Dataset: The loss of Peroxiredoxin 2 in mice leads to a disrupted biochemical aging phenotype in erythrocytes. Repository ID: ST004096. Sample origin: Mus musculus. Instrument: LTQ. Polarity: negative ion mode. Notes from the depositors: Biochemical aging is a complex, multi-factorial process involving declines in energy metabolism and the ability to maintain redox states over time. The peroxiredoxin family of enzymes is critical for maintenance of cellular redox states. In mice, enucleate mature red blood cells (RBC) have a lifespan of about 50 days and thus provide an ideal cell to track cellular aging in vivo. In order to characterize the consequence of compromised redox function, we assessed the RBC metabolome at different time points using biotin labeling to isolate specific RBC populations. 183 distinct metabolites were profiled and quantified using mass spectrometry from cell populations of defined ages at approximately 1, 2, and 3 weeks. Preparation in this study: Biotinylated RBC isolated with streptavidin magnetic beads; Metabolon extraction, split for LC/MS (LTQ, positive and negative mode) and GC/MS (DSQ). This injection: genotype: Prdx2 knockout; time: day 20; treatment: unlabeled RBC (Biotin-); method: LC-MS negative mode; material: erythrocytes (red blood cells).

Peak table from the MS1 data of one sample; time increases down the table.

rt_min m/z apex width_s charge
5.50 737.4 4.7e3 3 -
5.51 170.3 1.2e4 3 -
5.51 754.3 1.2e4 2 -
5.51 804.4 1.1e4 2 -
5.51 821.4 1.1e4 3 -
5.51 130.1 1.1e4 3 -
5.51 356.3 9.8e3 6 -
5.51 638.7 9.4e3 3 -
5.51 444.4 7.9e3 4 -
5.51 218.1 7.3e3 9 -
5.51 287.3 6.9e3 5 -
5.51 464.2 6.4e3 3 -
5.51 623.5 5.2e3 5 -
5.51 274.1 4.7e3 5 -
5.51 774.5 1.6e4 2 -
5.51 354.6 1.6e4 8 -
5.51 645.3 1.3e4 2 -
5.51 798.8 1.2e4 1 -
5.51 666.1 1.1e4 4 -
5.51 440.3 9.3e3 2 -
5.51 552.0 7.9e3 5 -
5.51 902.6 6.9e3 4 -
5.51 335.4 5.4e3 4 -
5.52 612.9 1.4e4 3 -
5.52 793.9 1.3e4 3 -
5.52 614.8 1.2e4 3 -
5.52 244.2 1.2e4 5 -
5.52 363.4 1.1e4 5 -
5.52 694.2 8.5e3 5 -
5.52 567.6 7.2e3 2 -
5.52 296.3 7.1e3 3 -
5.52 435.3 6.7e3 3 -
5.52 676.1 6.3e3 3 -
5.52 571.5 6.1e3 3 -
5.52 289.1 6.1e3 6 -
5.52 580.0 3.5e3 5 -
5.53 845.5 1.2e4 1 -
5.53 374.6 1.1e4 2 -
5.53 581.5 9.9e3 5 -
5.53 368.6 9.5e3 2 -
5.53 210.2 8.5e3 13 -
5.53 633.5 8.4e3 5 -
5.53 457.1 8.3e3 4 -
5.53 696.4 6.8e3 2 -
5.53 685.3 6.5e3 2 -
5.53 497.3 5.8e3 7 -
5.53 675.1 5.7e3 6 -
5.53 288.5 3.9e3 4 -
5.53 360.3 1.5e4 2 -
5.53 846.6 1.4e4 4 -
5.53 348.4 1.3e4 2 -
5.53 460.5 1.2e4 2 -
5.53 396.5 1.1e4 6 -
5.53 596.3 1.0e4 4 -
5.53 666.8 1.0e4 5 -
5.53 555.6 9.8e3 3 -
5.53 358.5 9.5e3 9 -
5.53 483.1 9.4e3 3 -
5.53 723.8 8.3e3 2 -
5.53 822.0 8.3e3 2 -
5.53 733.5 6.6e3 4 -
5.53 543.4 5.9e3 3 -
5.53 688.0 5.5e3 8 -
5.53 863.5 5.1e3 5 -
5.53 683.1 3.8e3 3 -
5.54 375.5 9.6e3 4 -
5.54 773.6 9.5e3 5 -
5.54 868.1 9.5e3 5 1
5.54 523.4 8.9e3 3 -
5.54 461.4 8.9e3 6 -
5.54 584.3 8.6e3 2 -
5.54 174.0 7.2e3 5 -
5.54 430.4 5.7e3 2 -
5.54 838.5 4.1e3 3 -
5.54 327.4 1.2e4 3 -
5.54 639.2 9.9e3 3 -
5.54 618.6 9.7e3 3 -
5.54 678.6 8.8e3 3 -
5.54 691.6 7.9e3 5 -
5.54 389.3 7.8e3 2 -
5.54 877.9 7.1e3 4 -
5.54 224.3 6.7e3 6 -
5.54 463.5 6.7e3 5 -
5.54 100.2 6.3e3 6 -
5.54 706.6 6.1e3 4 -
5.54 766.6 5.4e3 3 -
5.54 608.5 5.2e3 3 -
5.54 216.2 3.3e3 4 -
5.55 886.0 1.1e4 4 -
5.55 323.3 1.0e4 2 -
5.55 393.5 1.0e4 8 -
5.55 793.6 8.5e3 11 -
5.55 762.8 7.8e3 6 -
5.55 818.4 6.7e3 4 -
5.55 195.2 6.3e3 5 -
5.55 408.1 6.3e3 2 -
5.55 471.3 5.8e3 3 -
5.55 802.7 5.7e3 3 -
5.55 324.4 5.5e3 2 -
5.55 196.2 5.3e3 4 -
